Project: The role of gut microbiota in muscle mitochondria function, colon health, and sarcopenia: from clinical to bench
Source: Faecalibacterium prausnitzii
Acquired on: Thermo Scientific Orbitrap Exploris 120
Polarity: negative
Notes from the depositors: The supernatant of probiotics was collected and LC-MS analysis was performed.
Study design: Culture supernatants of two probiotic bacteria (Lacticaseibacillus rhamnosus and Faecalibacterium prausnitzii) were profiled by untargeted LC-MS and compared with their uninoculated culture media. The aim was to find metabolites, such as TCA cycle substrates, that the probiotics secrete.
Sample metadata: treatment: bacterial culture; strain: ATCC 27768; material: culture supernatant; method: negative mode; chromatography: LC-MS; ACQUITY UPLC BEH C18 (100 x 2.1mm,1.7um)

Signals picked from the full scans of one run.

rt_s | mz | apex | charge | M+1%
89 | 943.8 | 1.6e5 | - | -
89 | 349.1 | 1.6e5 | - | -
89 | 838.4 | 1.5e5 | - | -
90 | 302.1 | 6.6e5 | - | -
90 | 429.1 | 6.2e5 | 1 | 16
90 | 306.1 | 5.7e5 | - | -
90 | 275.1 | 4.4e5 | - | -
90 | 269.1 | 4.0e5 | - | -
90 | 307.1 | 3.9e5 | - | -
90 | 351.1 | 3.8e5 | - | -
90 | 177.0 | 3.2e5 | - | -
90 | 140.0 | 2.6e5 | - | -
90 | 267.1 | 2.5e5 | - | -
90 | 225.0 | 1.9e5 | - | -
90 | 431.1 | 1.9e5 | - | -
90 | 353.1 | 1.8e5 | - | -
90 | 785.0 | 1.4e5 | - | -
90 | 242.0 | 1.9e6 | - | -
90 | 229.1 | 6.2e5 | - | -
90 | 367.1 | 3.8e5 | - | -
90 | 836.7 | 2.8e5 | - | -
90 | 840.0 | 2.6e5 | - | -
90 | 369.1 | 1.5e5 | - | -
90 | 256.1 | 1.3e5 | - | -
90 | 1011.7 | 1.3e5 | 1 | 39
91 | 943.0 | 1.9e5 | - | -
91 | 1052.6 | 1.7e5 | 1 | 30
91 | 783.6 | 1.7e5 | - | -
91 | 1014.0 | 1.5e5 | - | -
92 | 840.5 | 1.3e5 | - | -
92 | 919.0 | 1.4e5 | - | -
93 | 335.1 | 1.0e6 | 1 | 16
93 | 931.3 | 1.8e5 | - | -
93 | 890.9 | 1.3e5 | - | -
94 | 337.1 | 3.5e5 | - | -
94 | 124.1 | 1.3e5 | - | -
94 | 70.9 | 4.5e5 | - | -
94 | 152.1 | 3.6e5 | - | -
94 | 839.0 | 2.5e5 | - | -
94 | 1050.0 | 2.5e5 | - | -
94 | 1014.0 | 2.4e5 | 1 | 39
94 | 918.0 | 2.0e5 | - | -
94 | 730.0 | 1.7e5 | - | -
94 | 783.7 | 1.7e5 | - | -
94 | 497.7 | 1.7e5 | - | -
94 | 942.5 | 1.6e5 | - | -
94 | 892.0 | 1.5e5 | - | -
94 | 931.7 | 1.5e5 | - | -
94 | 918.5 | 1.5e5 | 1 | 48
94 | 765.3 | 1.4e5 | - | -
94 | 730.5 | 1.4e5 | - | -
95 | 263.1 | 7.3e5 | - | -
95 | 265.1 | 2.1e5 | - | -
95 | 1050.7 | 1.8e5 | - | -
95 | 802.0 | 1.6e5 | - | -
95 | 890.0 | 1.3e5 | - | -
96 | 836.7 | 3.4e5 | - | -
97 | 835.3 | 2.3e5 | - | -
97 | 732.0 | 1.7e5 | - | -
97 | 979.0 | 1.3e5 | - | -
97 | 944.5 | 4.6e5 | - | -
97 | 1011.7 | 1.7e5 | - | -
97 | 926.3 | 1.7e5 | - | -
97 | 892.5 | 1.4e5 | 1 | 67
98 | 223.0 | 1.1e6 | 1 | 10
98 | 235.0 | 6.9e5 | - | -
98 | 225.0 | 4.0e5 | - | -
98 | 978.7 | 3.5e5 | 1 | 35
98 | 785.7 | 1.4e5 | - | -
99 | 147.1 | 2.8e6 | - | -
99 | 836.7 | 3.8e5 | - | -
99 | 1105.0 | 2.0e5 | 1 | 57
99 | 363.1 | 1.7e5 | - | -
99 | 891.0 | 1.7e5 | - | -
99 | 947.0 | 3.3e5 | - | -
99 | 943.0 | 3.3e5 | - | -
99 | 696.0 | 2.5e5 | - | -
99 | 927.0 | 1.8e5 | - | -
99 | 977.4 | 1.8e5 | - | -
99 | 917.0 | 1.6e5 | 1 | 81
99 | 154.1 | 1.5e5 | - | -
99 | 1011.2 | 1.5e5 | 1 | 98
99 | 1104.0 | 1.5e5 | 1 | 84
99 | 1107.0 | 1.4e5 | - | -
99 | 731.0 | 1.4e5 | - | -
100 | 981.3 | 3.9e5 | 1 | 36
100 | 982.0 | 3.2e5 | 1 | 32
100 | 1051.4 | 2.3e5 | - | -
100 | 1018.0 | 2.3e5 | - | -
100 | 871.3 | 1.9e5 | - | -
100 | 931.8 | 1.8e5 | 1 | 66
100 | 890.5 | 1.8e5 | - | -
100 | 943.3 | 1.6e5 | - | -
100 | 1064.8 | 1.6e5 | - | -
100 | 784.0 | 1.5e5 | - | -
100 | 904.8 | 1.5e5 | 1 | 75
100 | 1035.0 | 1.5e5 | - | -
100 | 1018.7 | 1.5e5 | - | -
100 | 834.7 | 1.3e5 | 1 | 78
101 | 157.0 | 1.3e6 | - | -
101 | 838.0 | 5.3e5 | - | -
101 | 1052.0 | 4.1e5 | 1 | 36
101 | 837.3 | 4.1e5 | - | -
101 | 1016.7 | 3.1e5 | - | -
101 | 1015.3 | 3.0e5 | - | -
101 | 345.1 | 2.6e5 | - | -
101 | 837.5 | 2.4e5 | - | -
101 | 872.7 | 2.3e5 | - | -
101 | 1054.0 | 2.3e5 | - | -
101 | 1104.5 | 1.9e5 | 1 | 90
101 | 931.2 | 1.9e5 | 1 | 82
101 | 840.7 | 1.6e5 | - | -
101 | 877.7 | 1.6e5 | - | -
101 | 948.5 | 1.3e5 | - | -
101 | 1103.0 | 1.3e5 | - | -
101 | 944.0 | 5.3e5 | 1 | 33
101 | 946.0 | 4.8e5 | 1 | 20
101 | 945.5 | 4.6e5 | 1 | 66
101 | 836.0 | 4.2e5 | 1 | 65
101 | 838.7 | 3.9e5 | - | -
101 | 943.5 | 3.7e5 | - | -
101 | 1014.7 | 2.6e5 | - | -
101 | 874.0 | 2.3e5 | - | -
101 | 891.5 | 2.1e5 | 1 | 79
101 | 785.7 | 2.0e5 | - | -
101 | 730.0 | 1.9e5 | - | -
101 | 499.0 | 1.9e5 | - | -
101 | 892.0 | 1.9e5 | - | -
101 | 904.3 | 1.8e5 | - | -
101 | 498.3 | 1.8e5 | - | -
101 | 1186.9 | 1.6e5 | - | -
101 | 930.2 | 1.5e5 | - | -
101 | 836.5 | 1.5e5 | - | -
101 | 1077.0 | 1.4e5 | 1 | 98
101 | 925.7 | 1.4e5 | - | -
101 | 1010.3 | 1.4e5 | - | -
102 | 979.3 | 4.3e5 | - | -
102 | 1016.0 | 3.2e5 | 1 | 37
102 | 942.0 | 2.7e5 | - | -
102 | 982.7 | 2.6e5 | - | -
102 | 891.0 | 2.1e5 | - | -
102 | 499.7 | 2.0e5 | - | -
102 | 766.0 | 1.6e5 | - | -
102 | 929.7 | 1.5e5 | - | -
102 | 1014.3 | 1.4e5 | - | -
102 | 642.3 | 1.4e5 | - | -
102 | 516.0 | 1.3e5 | - | -
103 | 980.7 | 5.1e5 | - | -
103 | 980.0 | 4.5e5 | - | -
103 | 694.0 | 3.2e5 | - | -
103 | 978.0 | 3.1e5 | - | -
103 | 840.0 | 3.1e5 | - | -
103 | 1051.3 | 3.0e5 | - | -
103 | 839.3 | 3.0e5 | - | -
103 | 948.0 | 3.0e5 | - | -
103 | 784.3 | 2.8e5 | - | -
103 | 785.0 | 2.8e5 | - | -
103 | 1106.0 | 2.4e5 | - | -
103 | 875.3 | 2.4e5 | 1 | 63
103 | 1052.7 | 2.4e5 | - | -
103 | 696.7 | 2.3e5 | - | -
103 | 1017.4 | 2.2e5 | - | -
103 | 1053.3 | 2.0e5 | - | -
103 | 1033.7 | 2.0e5 | - | -
103 | 697.3 | 2.0e5 | - | -
103 | 947.5 | 1.9e5 | - | -
103 | 1079.0 | 1.8e5 | - | -
103 | 1012.7 | 1.6e5 | - | -
103 | 782.3 | 1.5e5 | - | -
103 | 876.0 | 1.4e5 | - | -
103 | 834.0 | 1.3e5 | - | -
103 | 463.0 | 1.3e5 | - | -
103 | 1184.5 | 1.3e5 | 1 | 77
103 | 945.0 | 6.1e5 | 1 | 27
103 | 695.3 | 4.6e5 | - | -
103 | 323.1 | 3.8e5 | - | -
103 | 121.0 | 3.6e5 | - | -
103 | 874.7 | 2.7e5 | - | -
103 | 783.7 | 2.7e5 | - | -
103 | 1050.7 | 2.6e5 | - | -
103 | 693.3 | 2.6e5 | - | -
103 | 783.0 | 2.5e5 | - | -
103 | 872.0 | 2.2e5 | - | -
103 | 732.0 | 1.8e5 | - | -
103 | 930.7 | 1.8e5 | - | -
103 | 1051.0 | 1.6e5 | - | -
103 | 890.0 | 1.3e5 | - | -
103 | 905.2 | 1.3e5 | 1 | 58
104 | 128.0 | 2.1e6 | - | -
104 | 201.1 | 1.5e6 | - | -
104 | 213.1 | 1.5e6 | - | -
104 | 301.2 | 9.0e5 | - | -
104 | 143.0 | 7.2e5 | - | -
104 | 102.0 | 6.8e5 | - | -
104 | 150.1 | 3.8e5 | - | -
104 | 300.1 | 2.6e5 | - | -
104 | 338.2 | 2.5e5 | - | -
104 | 255.1 | 2.4e5 | - | -
104 | 927.7 | 2.3e5 | - | -
104 | 268.1 | 1.9e5 | - | -
104 | 984.0 | 1.7e5 | - | -
105 | 247.0 | 2.3e6 | 1 | 22
105 | 166.0 | 2.2e6 | - | -
105 | 152.0 | 2.0e6 | 1 | 11
105 | 324.1 | 1.9e6 | 1 | 13
105 | 164.1 | 1.7e6 | 1 | 14
105 | 196.1 | 1.5e6 | - | -
105 | 307.1 | 1.5e6 | - | -
105 | 295.1 | 1.5e6 | 1 | 23
105 | 117.0 | 1.3e6 | - | -
105 | 276.1 | 1.1e6 | - | -
105 | 137.0 | 1.0e6 | - | -
105 | 342.2 | 1.0e6 | 1 | 24
105 | 182.0 | 8.1e5 | - | -
105 | 294.1 | 7.8e5 | - | -
105 | 200.1 | 7.7e5 | - | -
105 | 176.0 | 6.8e5 | - | -
105 | 125.0 | 6.7e5 | - | -
105 | 173.0 | 6.4e5 | - | -
105 | 148.0 | 6.4e5 | - | -
105 | 281.1 | 5.3e5 | - | -
105 | 218.1 | 5.0e5 | - | -
105 | 331.2 | 4.9e5 | - | -
105 | 317.1 | 4.9e5 | - | -
105 | 333.1 | 4.7e5 | - | -
105 | 469.2 | 4.6e5 | - | -
105 | 169.0 | 4.2e5 | - | -
105 | 90.0 | 4.2e5 | - | -
105 | 214.1 | 4.2e5 | - | -
105 | 239.1 | 3.9e5 | - | -
105 | 156.1 | 3.6e5 | - | -
105 | 210.1 | 3.5e5 | - | -
105 | 253.1 | 3.5e5 | - | -
105 | 368.2 | 2.8e5 | - | -
105 | 491.3 | 2.5e5 | - | -
105 | 254.1 | 2.3e5 | - | -
105 | 365.2 | 2.3e5 | - | -
105 | 340.2 | 2.2e5 | - | -
105 | 318.1 | 2.1e5 | - | -
105 | 256.1 | 2.1e5 | - | -
105 | 437.3 | 2.0e5 | - | -
105 | 315.1 | 1.9e5 | - | -
105 | 446.1 | 1.8e5 | - | -
105 | 404.2 | 1.7e5 | - | -
105 | 382.2 | 1.6e5 | - | -
105 | 150.9 | 1.6e5 | - | -
105 | 180.0 | 2.9e6 | - | -
105 | 283.1 | 2.8e6 | 1 | 14
105 | 260.1 | 2.6e6 | - | -
105 | 275.1 | 2.6e6 | - | -
105 | 321.1 | 1.5e6 | - | -
105 | 230.1 | 1.4e6 | - | -
105 | 341.1 | 1.2e6 | - | -
105 | 245.1 | 1.2e6 | - | -
105 | 232.1 | 1.1e6 | - | -
105 | 455.3 | 1.0e6 | 1 | 26
105 | 99.0 | 1.0e6 | - | -
105 | 431.1 | 8.6e5 | - | -
105 | 154.0 | 7.3e5 | - | -
105 | 356.2 | 7.0e5 | 1 | 20
105 | 191.0 | 6.8e5 | - | -
105 | 419.2 | 6.5e5 | - | -
105 | 380.2 | 6.2e5 | - | -
105 | 292.1 | 5.7e5 | - | -
105 | 130.1 | 5.4e5 | - | -
105 | 219.0 | 4.9e5 | - | -
105 | 126.1 | 3.6e5 | - | -
105 | 402.1 | 3.6e5 | - | -
105 | 110.9 | 3.5e5 | - | -
105 | 349.2 | 3.4e5 | - | -
105 | 537.2 | 3.2e5 | - | -
105 | 433.1 | 3.2e5 | - | -
105 | 392.2 | 2.8e5 | - | -
105 | 373.2 | 2.7e5 | - | -
105 | 110.0 | 2.7e5 | - | -
105 | 306.1 | 2.5e5 | - | -
105 | 524.3 | 2.0e5 | - | -
105 | 369.1 | 2.0e5 | - | -
105 | 348.0 | 1.8e5 | - | -
105 | 265.1 | 1.3e5 | - | -
106 | 378.2 | 1.8e6 | 1 | 18
106 | 138.0 | 1.8e6 | - | -
106 | 386.2 | 6.5e5 | - | -
106 | 363.1 | 5.5e5 | - | -
106 | 395.1 | 5.4e5 | - | -
106 | 302.1 | 5.2e5 | - | -
106 | 393.1 | 4.4e5 | - | -
106 | 332.2 | 3.8e5 | - | -
106 | 451.3 | 2.5e5 | - | -
106 | 336.1 | 2.1e5 | - | -
106 | 538.2 | 2.0e5 | - | -
106 | 400.1 | 2.0e5 | - | -
106 | 415.2 | 1.9e5 | - | -
106 | 377.1 | 1.3e5 | - | -
107 | 199.1 | 2.7e6 | - | -
107 | 342.2 | 2.5e6 | 1 | 18
107 | 293.1 | 1.2e6 | - | -
107 | 360.2 | 9.9e5 | - | -
107 | 501.3 | 5.9e5 | 1 | 33
107 | 396.2 | 5.2e5 | - | -
107 | 80.0 | 3.1e5 | - | -
107 | 172.1 | 1.2e6 | - | -
107 | 255.2 | 7.4e5 | - | -
107 | 212.0 | 7.2e5 | - | -
107 | 209.0 | 5.6e5 | - | -
107 | 298.2 | 3.5e5 | - | -
107 | 353.1 | 3.3e5 | - | -
107 | 394.2 | 2.6e5 | - | -
107 | 381.2 | 1.4e5 | - | -
108 | 246.1 | 1.6e6 | - | -
108 | 145.1 | 1.0e6 | - | -
108 | 140.0 | 9.1e5 | - | -
108 | 208.1 | 4.3e5 | - | -
108 | 585.2 | 3.6e5 | - | -
108 | 100.0 | 1.1e6 | - | -
108 | 457.2 | 7.5e5 | - | -
108 | 316.2 | 6.3e5 | - | -
108 | 334.0 | 5.9e5 | - | -
108 | 258.1 | 4.3e5 | - | -
108 | 361.1 | 2.2e5 | - | -
108 | 608.2 | 1.6e5 | - | -
109 | 71.0 | 1.5e6 | - | -
109 | 348.2 | 8.7e5 | - | -
109 | 195.1 | 8.0e5 | - | -
109 | 384.2 | 4.7e5 | - | -
109 | 308.0 | 3.2e5 | - | -
109 | 481.2 | 3.1e5 | 1 | 49
110 | 247.0 | 2.7e6 | - | -
110 | 289.1 | 2.6e6 | - | -
110 | 167.0 | 1.5e6 | - | -
110 | 144.0 | 1.2e6 | - | -
110 | 175.0 | 8.2e5 | - | -
110 | 483.2 | 6.9e5 | - | -
110 | 480.1 | 4.2e5 | - | -
110 | 541.2 | 3.9e5 | - | -
110 | 211.1 | 2.4e5 | - | -
110 | 670.4 | 2.2e5 | - | -
110 | 453.1 | 1.9e5 | - | -
110 | 447.2 | 1.6e5 | - | -
110 | 315.1 | 1.4e5 | - | -
110 | 250.0 | 2.7e6 | - | -
110 | 187.1 | 2.3e6 | - | -
110 | 337.1 | 1.9e6 | - | -
110 | 615.2 | 1.7e6 | - | -
110 | 338.1 | 1.7e6 | - | -
110 | 182.0 | 1.6e6 | - | -
110 | 197.0 | 1.6e6 | - | -
110 | 244.1 | 1.5e6 | - | -
110 | 443.2 | 8.3e5 | - | -
110 | 430.2 | 7.6e5 | - | -
110 | 441.3 | 4.9e5 | - | -
110 | 550.2 | 3.9e5 | - | -
110 | 305.1 | 3.6e5 | - | -
110 | 637.2 | 2.9e5 | - | -
110 | 465.1 | 2.6e5 | - | -
110 | 391.1 | 2.3e5 | - | -
110 | 375.1 | 2.2e5 | - | -
110 | 478.2 | 2.1e5 | - | -
110 | 468.2 | 2.0e5 | - | -
110 | 519.2 | 2.0e5 | - | -
110 | 552.3 | 1.7e5 | - | -
110 | 420.2 | 1.7e5 | - | -
111 | 407.1 | 2.3e6 | 1 | 13
111 | 492.2 | 2.3e6 | 1 | 27
111 | 441.2 | 1.9e6 | - | -
111 | 346.2 | 1.5e6 | 1 | 18
111 | 454.2 | 1.3e6 | - | -
111 | 476.2 | 9.3e5 | - | -
111 | 389.2 | 8.1e5 | - | -
111 | 105.0 | 8.0e5 | - | -
111 | 319.1 | 7.9e5 | - | -
111 | 523.3 | 7.1e5 | 1 | 39
111 | 561.3 | 5.9e5 | 1 | 35
111 | 280.1 | 5.6e5 | - | -
111 | 366.1 | 4.6e5 | - | -
111 | 567.3 | 2.9e5 | - | -
111 | 266.0 | 2.7e5 | - | -
111 | 123.0 | 1.9e5 | - | -
111 | 108.0 | 1.4e5 | - | -
112 | 71.0 | 2.5e6 | - | -
112 | 297.1 | 5.1e5 | - | -
112 | 83.0 | 2.4e5 | - | -
112 | 155.0 | 1.8e6 | - | -
112 | 119.0 | 1.1e6 | 1 | 12
112 | 225.1 | 1.1e6 | - | -
112 | 143.0 | 8.2e5 | - | -
112 | 496.2 | 7.4e5 | - | -
112 | 302.1 | 6.9e5 | - | -
112 | 283.3 | 6.2e5 | - | -
112 | 650.3 | 4.2e5 | - | -
112 | 572.3 | 1.5e5 | - | -
112 | 531.2 | 1.3e5 | - | -
113 | 426.2 | 2.8e6 | 1 | 23
113 | 278.1 | 2.2e6 | - | -
113 | 292.1 | 1.7e6 | - | -
113 | 367.1 | 1.7e6 | 1 | 26
113 | 777.4 | 1.5e6 | - | -
113 | 301.1 | 1.1e6 | - | -
113 | 363.1 | 1.1e6 | - | -
113 | 248.1 | 9.3e5 | - | -
